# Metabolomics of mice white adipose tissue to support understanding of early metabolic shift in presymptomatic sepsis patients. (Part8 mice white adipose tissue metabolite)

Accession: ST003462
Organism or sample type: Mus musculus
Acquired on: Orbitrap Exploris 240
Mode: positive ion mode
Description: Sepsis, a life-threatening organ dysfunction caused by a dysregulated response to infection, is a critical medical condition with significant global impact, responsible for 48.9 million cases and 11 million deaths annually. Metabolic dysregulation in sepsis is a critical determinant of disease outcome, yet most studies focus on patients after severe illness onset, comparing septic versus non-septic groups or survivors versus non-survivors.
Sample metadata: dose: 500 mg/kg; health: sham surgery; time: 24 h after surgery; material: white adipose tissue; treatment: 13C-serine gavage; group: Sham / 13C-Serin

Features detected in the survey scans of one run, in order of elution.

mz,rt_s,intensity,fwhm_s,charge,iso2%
171.113,396,5.2e5,4,-,-
518.283,396,4.7e5,3,-,-
795.403,396,4.6e5,3,-,-
772.660,396,4.2e5,3,-,-
661.351,396,3.4e5,3,-,-
772.770,396,2.5e5,3,-,-
731.398,396,2.0e5,4,-,-
519.782,397,1.6e6,2,2,-
358.174,397,1.5e6,3,-,-
393.213,397,1.4e6,3,1,-
433.748,397,1.2e6,3,-,-
257.150,397,1.1e6,3,-,-
256.166,397,1.1e6,4,-,-
324.189,397,1.0e6,3,-,-
510.939,397,8.8e5,3,3,-
368.161,397,8.0e5,5,-,-
331.989,397,7.9e5,3,3,-
247.144,397,7.1e5,3,-,-
490.286,397,6.9e5,3,-,-
581.668,397,6.8e5,2,-,-
288.192,397,5.9e5,3,-,-
765.905,397,5.7e5,3,2,-
759.075,397,5.3e5,3,-,-
853.708,397,4.7e5,3,-,-
546.787,397,3.9e5,3,-,-
782.218,397,3.7e5,3,-,-
729.382,397,3.5e5,3,-,-
634.392,397,3.5e5,3,-,-
362.210,397,3.0e5,3,-,-
346.233,397,3.0e5,6,-,-
497.480,397,2.8e5,3,-,-
429.267,397,2.5e5,5,-,-
751.407,397,2.4e5,5,3,-
518.801,397,7.3e5,3,-,-
758.964,397,6.9e5,3,-,-
561.300,397,5.6e5,3,-,-
756.146,397,5.2e5,3,-,-
561.048,397,4.7e5,3,-,-
853.958,397,4.7e5,3,-,-
758.851,397,4.4e5,3,3,-
